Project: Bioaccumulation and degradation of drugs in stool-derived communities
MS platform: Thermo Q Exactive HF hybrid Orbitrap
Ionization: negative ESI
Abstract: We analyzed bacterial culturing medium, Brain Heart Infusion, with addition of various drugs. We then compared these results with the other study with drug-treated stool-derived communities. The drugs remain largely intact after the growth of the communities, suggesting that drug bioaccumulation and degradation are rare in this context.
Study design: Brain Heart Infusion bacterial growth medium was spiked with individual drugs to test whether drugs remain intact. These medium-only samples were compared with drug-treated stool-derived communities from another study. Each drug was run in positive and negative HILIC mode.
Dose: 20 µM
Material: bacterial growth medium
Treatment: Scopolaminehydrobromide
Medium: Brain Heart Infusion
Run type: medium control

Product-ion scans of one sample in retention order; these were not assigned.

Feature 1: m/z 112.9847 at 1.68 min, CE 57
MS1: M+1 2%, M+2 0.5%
above 30% of base peak: m/z 68.9948
below 5%: m/z 112.9849

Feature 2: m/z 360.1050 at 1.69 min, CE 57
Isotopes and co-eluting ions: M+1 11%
above 30% of base peak: m/z 116.0345
5-30%: m/z 91.7717,125.6015,151.6332,167.8485,180.0290,257.6905
below 5%: m/z 89.2591

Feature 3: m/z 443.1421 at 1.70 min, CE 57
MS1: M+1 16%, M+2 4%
above 30% of base peak: m/z 199.0723
5-30%: m/z 127.0496,139.0500,155.0831

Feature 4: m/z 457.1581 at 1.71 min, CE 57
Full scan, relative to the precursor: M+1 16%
above 30% of base peak: m/z 213.0881
5-30%: m/z 52.9103,81.0560,84.0594,153.1701,169.0976,221.1890,262.2318,447.2747

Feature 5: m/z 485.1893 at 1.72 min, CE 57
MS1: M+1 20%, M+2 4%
above 30% of base peak: m/z 241.1195
5-30%: m/z 82.0289,83.0571,197.1293,209.0091

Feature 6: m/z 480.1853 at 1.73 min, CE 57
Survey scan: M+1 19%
above 30% of base peak: m/z 169.0981,213.0876
5-30%: m/z 100.8803,105.9408,184.1606,336.0873,435.4380

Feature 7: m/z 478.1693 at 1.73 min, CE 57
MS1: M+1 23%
above 30% of base peak: m/z 167.0820,211.0721
5-30%: m/z 64.0555,181.7963

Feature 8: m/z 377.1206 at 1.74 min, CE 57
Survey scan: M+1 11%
above 30% of base peak: m/z 133.0497
5-30%: m/z 55.4855,93.7323,99.8945,116.5028,232.5552,303.2703

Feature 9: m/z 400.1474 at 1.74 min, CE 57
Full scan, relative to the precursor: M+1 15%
above 30% of base peak: m/z 133.0500
5-30%: m/z 50.7107,67.6593,72.3967,91.1402,129.6034,149.7500,223.0935,227.4841

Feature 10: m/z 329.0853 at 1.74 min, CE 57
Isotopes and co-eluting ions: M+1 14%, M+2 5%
above 30% of base peak: m/z 61.9874
5-30%: m/z 128.0349,285.1461,316.0169

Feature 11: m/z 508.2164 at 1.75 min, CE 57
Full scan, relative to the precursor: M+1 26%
above 30% of base peak: m/z 58.0376,131.9318,212.1581,241.1184,261.0164,302.2076

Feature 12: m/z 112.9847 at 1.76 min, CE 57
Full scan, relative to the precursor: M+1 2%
above 30% of base peak: m/z 68.9948
below 5%: m/z 112.9848
